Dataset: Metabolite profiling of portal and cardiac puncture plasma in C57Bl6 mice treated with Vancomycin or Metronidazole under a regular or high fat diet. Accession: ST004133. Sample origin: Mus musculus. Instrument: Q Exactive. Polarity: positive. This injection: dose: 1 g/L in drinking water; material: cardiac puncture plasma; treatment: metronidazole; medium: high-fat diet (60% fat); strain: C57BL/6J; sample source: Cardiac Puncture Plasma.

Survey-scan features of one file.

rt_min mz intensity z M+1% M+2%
6.79 763.594 3.1e6 1 27 6
6.80 734.563 2.7e7 1 45 11
6.80 74.096 6.2e6 - - -
6.81 79.021 7.1e6 - - -
6.82 166.085 2.8e7 - - -
6.82 74.096 8.9e6 - - -
6.85 166.085 6.5e7 1 10 -
6.86 120.080 1.4e7 1 9 -
6.86 174.135 3.8e7 1 10 -
6.86 79.021 7.3e6 - - -
6.86 128.130 5.2e6 1 8 -
6.86 173.129 3.7e6 1 14 4
6.88 74.096 1.1e7 - - -
6.90 74.096 1.2e7 - - -
6.93 79.021 6.5e6 - - -
6.93 102.127 2.8e6 - - -
6.93 74.096 1.3e7 1 0 -
6.95 79.021 7.0e6 - - -
6.96 165.054 3.7e6 - - -
6.97 182.080 2.8e7 1 10 1
6.97 72.080 3.1e6 1 7 -
6.98 172.145 3.0e6 - - -
6.98 171.148 4.3e8 1 10 -
6.98 193.130 1.0e8 1 9 -
6.98 363.270 2.5e7 1 19 3
6.98 341.288 4.1e6 1 22 26
7.02 79.021 6.7e6 - - -
7.02 74.096 1.5e7 - - -
7.02 102.127 3.3e6 - - -
7.03 74.096 1.4e7 - - -
7.05 74.096 1.5e7 1 5 -
7.06 74.096 1.5e7 - - -
7.06 132.101 1.2e7 - - -
7.07 86.096 4.2e6 - - -
7.09 133.104 3.8e6 - - -
7.09 86.096 1.2e7 1 0 -
7.10 132.101 7.3e7 1 7 -
7.10 79.021 6.7e6 - - -
7.10 176.065 3.5e6 1 6 -
7.11 74.096 1.8e7 - - -
7.12 86.096 1.0e7 - - -
7.12 74.096 2.0e7 1 5 -
7.14 74.096 2.3e7 1 0 -
7.15 150.057 9.4e6 - - -
7.17 785.646 7.2e6 1 49 -
7.18 150.057 2.5e7 1 6 4
7.18 133.031 3.8e6 1 5 5
7.19 79.021 6.1e6 - - -
7.20 284.242 4.2e6 1 14 1
7.20 132.101 2.7e7 1 7 -
7.21 86.096 7.0e6 - - -
7.22 759.630 2.7e6 1 47 13
7.22 133.104 2.9e6 1 3 -
7.23 132.101 4.2e7 1 7 -
7.23 787.661 6.6e6 1 52 15
7.23 79.021 5.6e6 - - -
7.24 74.096 1.2e7 - - -
7.24 731.600 3.7e6 1 46 12
7.27 74.096 1.2e7 - - -
7.29 79.021 5.0e6 - - -
7.31 703.568 2.7e7 1 44 10
7.32 701.553 5.0e6 1 46 -
7.32 79.021 5.0e6 - - -
7.34 116.106 3.6e6 1 6 -
7.34 90.976 2.9e6 - - -
7.34 102.127 2.7e6 - - -
7.35 74.096 1.2e7 - - -
7.35 158.963 4.7e6 - - -
7.36 79.021 4.8e6 - - -
7.36 725.550 4.9e6 1 44 -
7.37 102.127 2.9e6 - - -
7.38 158.963 5.7e7 - - -
7.40 566.884 1.6e7 - - -
7.40 74.096 4.7e6 - - -
7.41 702.857 1.0e7 1 12 -
7.41 770.843 7.9e6 - - -
7.42 226.950 2.8e8 1 3 1
7.42 90.976 1.2e8 1 1 -
7.42 158.963 8.0e7 1 2 1
7.42 362.923 4.4e7 - - -
7.42 430.910 4.1e7 1 7 -
7.42 294.936 2.4e7 - - -
7.42 498.898 2.3e7 1 8 3
7.42 634.871 1.2e7 1 10 4
7.46 79.021 4.2e6 - - -
7.47 90.976 9.0e7 - - -
7.47 74.096 9.9e6 - - -
7.48 74.096 1.1e7 - - -
7.50 79.021 4.7e6 1 3 -
7.50 74.096 1.4e7 1 5 -
7.50 162.049 7.0e6 - - -
7.50 102.127 3.5e6 - - -
7.51 72.080 3.1e6 - - -
7.52 74.096 1.3e7 - - -
7.52 118.085 4.1e7 - - -
7.52 162.049 2.0e7 - - -
7.52 126.136 7.7e6 - - -
7.52 298.022 5.1e6 1 8 1
7.53 102.127 3.4e6 - - -
7.54 162.049 2.3e7 1 5 -
7.54 72.080 7.9e6 1 5 -
7.54 118.085 5.3e7 1 0 -
7.54 74.096 9.7e6 - - -
7.54 80.130 3.6e6 - - -
7.54 119.089 3.2e6 1 3 -
7.55 90.976 7.0e6 - - -
7.55 102.127 3.4e6 - - -
7.56 126.136 2.0e7 1 5 1
7.56 170.099 4.4e6 1 6 -
7.56 80.130 4.0e6 1 4 -
7.56 72.080 7.9e6 - - -
7.56 79.021 5.2e6 - - -
7.56 102.127 3.7e6 1 7 -
7.57 104.106 6.0e6 - - -
7.59 590.317 3.3e6 1 35 8
7.60 358.205 2.9e7 1 15 2
7.60 568.335 1.2e7 1 33 7
7.60 104.106 1.6e7 1 5 -
7.63 552.399 3.2e6 1 31 6
7.63 104.106 1.5e7 - - -
7.64 546.351 4.7e6 1 29 -
7.64 566.317 4.0e6 1 33 -
7.64 544.336 2.3e7 1 30 -
7.65 162.075 3.1e6 1 6 -
7.67 522.352 1.3e7 1 28 -
7.67 74.096 1.1e7 - - -
7.67 79.021 4.9e6 - - -
7.68 560.307 3.3e6 - - -
7.70 104.106 2.4e7 - - -
7.71 122.924 5.4e7 1 1 16
7.71 274.871 6.3e6 1 4 21
7.71 290.845 1.9e7 1 4 29
7.71 206.884 1.8e7 1 2 20
7.71 606.291 5.4e6 1 35 8
7.73 646.283 5.1e6 1 32 19
7.73 559.295 4.1e6 - - -
7.73 562.322 5.4e7 1 29 8
7.73 524.368 1.0e8 1 29 5
7.75 582.291 1.4e7 1 29 6
7.75 120.065 1.3e7 - - -
7.75 195.976 5.2e6 1 5 14
7.76 546.351 6.0e6 1 31 -
7.77 544.336 3.9e7 1 31 -
7.77 148.059 4.5e6 1 6 -
7.77 560.307 1.5e7 1 27 -
7.78 522.352 5.0e7 1 29 -
7.79 510.352 5.1e6 1 26 5
7.79 102.127 2.7e6 - - -
7.81 558.291 1.6e7 1 30 -
7.82 106.049 9.1e6 - - -
7.82 542.319 8.3e6 1 30 -
7.83 520.337 1.5e8 1 28 -
7.85 522.342 5.6e6 - - -
7.85 496.337 3.3e8 1 27 4
7.85 534.292 2.0e7 1 25 7
7.86 518.319 1.9e7 1 26 -
7.87 74.096 6.0e6 - - -
7.88 79.021 4.5e6 - - -
7.88 104.106 7.1e6 - - -
7.89 79.021 4.6e6 - - -
7.90 74.096 9.5e6 - - -
7.90 104.106 8.8e6 1 6 -
7.90 90.054 4.1e6 - - -
7.91 494.321 6.3e6 1 25 -
7.91 74.096 1.0e7 - - -
7.91 102.127 3.3e6 - - -
7.92 90.054 1.3e7 - - -
7.93 134.018 3.4e6 - - -
7.94 90.054 4.1e7 - - -
7.94 79.021 4.6e6 - - -
7.96 90.054 5.0e7 1 3 1
7.96 134.018 6.1e6 1 4 -
7.96 482.357 4.2e6 1 28 5
7.98 74.096 9.7e6 - - -
7.99 90.054 2.8e7 - - -
8.02 102.127 3.2e6 - - -
8.02 79.021 4.5e6 - - -
8.02 132.065 3.6e6 - - -
8.04 79.021 4.5e6 - - -
8.04 133.060 3.0e6 - - -
8.04 132.065 4.6e6 1 6 -
8.05 74.096 1.0e7 - - -
8.06 74.096 1.1e7 - - -
8.06 232.153 7.6e6 1 11 1
8.06 133.060 6.8e6 - - -
8.06 79.021 4.5e6 - - -
8.06 102.127 3.3e6 - - -
8.08 130.086 3.3e6 - - -
8.08 74.096 9.8e6 - - -
8.08 133.060 9.5e6 1 5 1
8.08 155.042 4.7e6 1 4 1
8.09 76.039 4.6e6 1 2 -
8.10 130.086 4.2e6 1 6 1
8.11 74.096 9.4e6 - - -
8.14 79.021 4.1e6 - - -
8.15 147.075 1.2e7 - - -
8.16 76.075 4.1e6 1 4 -
8.17 74.096 1.1e7 1 5 -
8.17 79.021 5.1e6 1 3 -
8.17 102.127 3.4e6 - - -
8.19 191.039 2.9e6 - - -
8.20 169.057 7.6e7 1 5 -
8.20 185.031 3.4e7 1 6 7
8.20 152.031 5.6e6 1 5 -
8.20 147.075 2.5e8 1 0 1
8.20 130.049 9.0e7 1 0 1
8.20 148.079 1.4e7 1 2 -
8.20 151.047 6.6e6 1 7 -
8.20 131.052 4.9e6 1 3 -
8.20 84.044 3.2e6 1 5 -
8.21 117.073 6.0e6 - - -
8.21 290.157 2.7e6 1 15 -
8.23 70.065 5.9e6 1 5 -
8.23 116.070 2.0e8 1 0 -
8.23 117.073 9.6e6 1 9 -
8.24 79.021 4.4e6 - - -
8.27 74.096 8.9e6 - - -
8.27 360.135 3.6e6 1 20 4
8.27 104.106 1.7e7 1 3 -
8.27 74.096 9.3e6 - - -
8.29 104.106 9.9e7 - - -
8.30 137.070 1.2e7 1 8 -
8.30 74.096 9.8e6 - - -
8.32 79.021 4.5e6 - - -
8.32 102.127 3.2e6 - - -
8.33 104.106 3.3e8 1 0 -
8.33 105.110 1.9e7 1 2 -
8.37 79.021 4.3e6 - - -
8.38 218.137 5.0e6 1 11 1
8.38 74.096 9.8e6 - - -
8.38 160.132 5.1e6 - - -
8.39 132.076 1.1e7 - - -
8.39 102.127 2.9e6 - - -
8.40 160.132 6.6e6 1 8 -
8.41 74.096 9.7e6 - - -
8.41 170.032 3.0e6 - - -
8.42 79.021 4.6e6 - - -
8.42 102.127 2.9e6 - - -
8.43 170.032 4.0e6 - - -
8.45 132.076 3.7e8 1 0 -
8.45 154.058 2.1e7 1 4 -
8.45 263.144 1.7e7 1 8 1
8.45 285.126 1.1e7 - - -
8.45 133.073 4.0e6 1 4 -
8.45 416.194 3.8e6 1 12 -
8.46 133.079 1.6e7 1 10 -
8.46 136.047 5.9e6 - - -
8.46 170.032 3.8e6 - - -
8.46 133.073 3.5e6 - - -
8.48 79.021 4.3e6 - - -
8.49 184.984 4.9e6 - - -
8.50 159.075 4.9e6 - - -
8.51 170.032 2.9e6 - - -
8.52 176.102 1.5e7 1 6 1
8.52 159.075 5.8e6 1 7 -
8.52 74.096 9.6e6 - - -
8.52 102.127 2.9e6 - - -
8.55 74.096 9.8e6 - - -
8.55 79.021 4.2e6 - - -
8.57 74.096 8.7e6 - - -
8.59 173.582 2.9e6 2 19 -
8.59 305.129 9.1e6 1 16 4
8.59 153.069 6.3e6 - - -
8.61 74.096 9.7e6 - - -
8.64 151.034 1.7e7 - - -
8.67 104.070 3.4e6 1 5 -
8.67 74.096 1.0e7 - - -
8.68 169.045 5.4e6 1 3 14
8.68 192.061 3.4e6 1 4 15
8.69 151.034 5.0e7 - - -
8.69 153.032 7.1e6 1 6 -
8.69 265.014 4.0e6 1 25 28
8.69 128.018 9.1e6 1 13 14
8.70 110.008 7.7e6 1 3 -
8.70 152.035 5.7e6 1 1 -
8.74 204.122 3.0e8 1 10 1
8.76 79.021 4.1e6 - - -
8.78 74.096 1.0e7 - - -
8.78 166.052 3.7e6 1 5 4
8.79 146.117 1.1e7 - - -
8.80 125.985 3.2e6 - - -
8.81 146.117 2.2e7 1 7 -
8.81 102.127 2.7e6 - - -
8.83 74.096 9.7e6 1 0 -
8.85 74.096 1.0e7 - - -
8.85 79.021 4.1e6 - - -
8.90 167.012 1.4e7 - - -
8.90 125.985 1.6e7 1 3 -
8.91 162.111 5.6e8 1 8 -
8.92 143.996 3.4e6 1 4 -
8.92 84.959 2.8e6 - - -
8.93 74.096 9.6e6 - - -
8.96 79.021 4.0e6 1 3 -
8.96 102.127 2.8e6 - - -
8.97 74.096 1.0e7 - - -
8.97 79.021 3.4e6 1 3 -
9.01 118.085 1.0e7 - - -
9.02 74.096 9.4e6 - - -
9.03 74.096 9.5e6 - - -
9.03 79.021 3.7e6 - - -
9.06 118.085 2.6e8 - - -
9.09 119.089 2.8e7 1 2 -
9.09 257.145 2.3e7 1 11 -
9.09 140.067 7.3e6 1 6 -
9.09 235.163 4.0e6 1 11 -
9.09 118.085 4.3e8 1 0 -
9.10 79.021 4.0e6 - - -
9.11 102.127 2.7e6 - - -
9.12 79.021 4.1e6 - - -
9.13 102.127 2.7e6 - - -
9.14 74.096 9.2e6 - - -
9.15 79.021 3.7e6 - - -
9.16 119.089 2.9e6 - - -
9.18 74.096 9.1e6 1 5 -
9.18 161.139 3.0e6 - - -
9.20 161.139 3.1e6 1 7 -
9.22 74.096 9.1e6 1 0 -
9.22 79.021 3.2e6 - - -
9.23 167.012 3.6e6 - - -
9.24 79.021 3.6e6 - - -
9.25 74.096 8.9e6 - - -
9.27 140.105 6.1e6 - - -
9.28 74.096 8.6e6 - - -
9.28 112.086 3.0e6 1 5 -
9.29 175.118 8.8e7 1 7 -
9.29 125.985 3.1e6 - - -
9.29 349.228 3.0e6 1 13 2
9.32 74.096 9.3e6 - - -
9.32 79.021 3.5e6 - - -
9.34 79.021 3.6e6 - - -
9.36 79.021 3.1e6 - - -
9.37 156.076 1.9e7 1 7 -
9.38 74.096 9.1e6 - - -
9.40 148.042 2.8e6 1 6 4
9.42 74.096 8.8e6 - - -
9.42 79.021 3.6e6 1 2 -
9.43 133.096 8.2e6 1 0 3
9.43 116.070 3.8e6 1 5 -
9.45 74.096 8.8e6 1 5 -
9.48 74.096 8.7e6 1 5 -
9.50 189.133 3.9e6 1 8 -
9.53 147.112 2.1e8 1 7 -
9.53 130.085 4.9e7 1 7 -
9.53 169.094 1.1e7 1 6 -
9.53 79.021 3.5e6 - - -
9.53 129.101 2.9e6 1 6 -
9.54 84.080 3.0e6 1 5 -
9.55 229.153 1.2e7 1 11 -
9.55 74.096 8.3e6 - - -
9.59 74.096 8.7e6 - - -
9.63 74.096 9.5e6 1 5 -
9.63 79.021 3.7e6 - - -
9.66 126.102 2.7e7 1 0 -
9.67 74.096 8.7e6 1 5 -
9.68 74.096 8.7e6 1 5 -
9.70 265.110 6.7e6 1 13 -
9.72 79.021 3.4e6 - - -
9.73 79.021 3.2e6 - - -
9.73 74.096 9.0e6 - - -
9.82 161.127 4.0e6 1 7 -
9.83 74.096 8.7e6 1 5 -
9.83 79.021 3.3e6 - - -
9.85 203.149 1.1e7 1 8 -
9.85 79.021 3.2e6 - - -
9.86 74.096 7.8e6 - - -
9.86 79.021 2.8e6 - - -
9.88 188.175 9.0e6 1 9 -
9.88 74.096 8.8e6 - - -
9.93 74.096 8.8e6 - - -
9.93 79.021 3.1e6 - - -
9.96 170.091 3.7e6 - - -
9.96 79.021 3.3e6 - - -
10.02 74.096 8.8e6 1 5 -
10.02 79.021 3.1e6 - - -
10.03 170.091 4.4e6 - - -
10.04 170.091 5.0e6 - - -
10.07 170.091 4.9e6 1 8 -
10.08 170.091 4.5e6 - - -
10.15 79.021 3.1e6 - - -
10.18 74.096 8.7e6 1 5 -
10.25 74.096 8.8e6 1 0 -
10.26 79.021 3.1e6 - - -
10.29 74.096 9.1e6 1 5 -
10.36 229.153 6.2e6 1 11 1
10.37 79.021 3.0e6 - - -
10.39 74.096 8.6e6 1 0 -
10.41 74.096 8.4e6 - - -
10.41 79.021 3.0e6 - - -
10.41 74.096 8.7e6 1 0 -
10.44 74.096 8.5e6 - - -
10.46 74.096 8.9e6 - - -
10.50 74.096 8.7e6 - - -
10.55 79.021 3.0e6 - - -
10.61 74.096 8.2e6 1 0 -
10.62 258.108 1.7e7 1 9 1
10.62 280.090 3.6e6 1 8 1
10.63 74.096 8.1e6 - - -
10.63 241.128 3.8e6 1 10 -
10.69 79.021 2.8e6 - - -
10.73 79.021 2.9e6 - - -
